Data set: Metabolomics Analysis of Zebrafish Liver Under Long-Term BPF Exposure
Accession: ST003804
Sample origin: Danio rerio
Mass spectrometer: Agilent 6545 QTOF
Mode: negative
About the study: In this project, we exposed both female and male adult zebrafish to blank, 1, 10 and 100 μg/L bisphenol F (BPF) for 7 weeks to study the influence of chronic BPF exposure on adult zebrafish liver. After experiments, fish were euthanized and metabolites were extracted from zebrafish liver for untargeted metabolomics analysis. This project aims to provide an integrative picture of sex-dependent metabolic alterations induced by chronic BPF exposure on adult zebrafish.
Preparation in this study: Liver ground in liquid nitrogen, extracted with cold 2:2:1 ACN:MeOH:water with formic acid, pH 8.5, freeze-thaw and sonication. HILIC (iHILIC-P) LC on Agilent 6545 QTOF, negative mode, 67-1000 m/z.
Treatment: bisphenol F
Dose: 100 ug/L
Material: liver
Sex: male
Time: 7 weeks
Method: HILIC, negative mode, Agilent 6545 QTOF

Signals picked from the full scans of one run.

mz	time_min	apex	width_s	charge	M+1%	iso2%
182.1	6.96	4.4e2	6	-	-	-
168.0	6.96	3.3e2	7	-	-	-
97.0	6.98	1.6e3	9	-	-	-
154.1	6.98	1.6e3	15	-	-	-
166.1	7.03	5.1e2	64	-	-	-
79.0	7.03	3.5e2	11	-	-	-
175.0	7.05	4.2e2	14	-	-	-
117.0	7.06	1.4e3	9	-	-	-
171.0	7.08	1.6e3	8	-	-	-
179.1	7.08	1.2e3	10	-	-	-
232.9	7.10	3.2e2	10	-	-	-
173.0	7.11	2.5e3	18	-	-	-
154.9	7.11	6.1e2	19	-	-	-
193.0	7.13	5.4e2	14	-	-	-
177.0	7.13	3.4e2	8	-	-	-
147.0	7.15	1.8e3	13	-	-	-
116.9	7.15	1.0e3	33	-	-	-
323.0	7.15	7.2e2	8	-	-	-
134.0	7.15	6.0e2	7	-	-	-
145.0	7.16	4.9e3	4	-	-	-
558.1	7.18	9.6e2	9	-	-	-
101.0	7.20	1.5e3	9	-	-	-
145.0	7.21	6.6e3	6	1	6	-
188.0	7.24	5.0e2	12	-	-	-
606.1	7.31	6.4e3	8	1	18	-
210.0	7.33	1.7e3	7	-	-	-
81.0	7.33	3.2e2	6	-	-	-
347.0	7.34	3.1e3	9	1	11	-
91.0	7.34	1.8e3	14	-	-	-
229.0	7.36	4.5e2	9	-	-	-
426.0	7.39	4.1e3	10	1	11	-
341.1	7.41	8.8e2	19	-	-	-
613.1	7.41	5.1e2	7	-	-	-
503.2	7.43	1.5e3	19	1	22	-
399.0	7.44	1.3e3	6	-	-	-
182.0	7.44	5.5e2	7	-	-	-
333.1	7.46	4.5e2	6	-	-	-
254.9	7.48	4.2e2	6	-	-	-
175.0	7.49	5.6e2	24	-	-	-
140.0	7.49	4.0e2	9	-	-	-
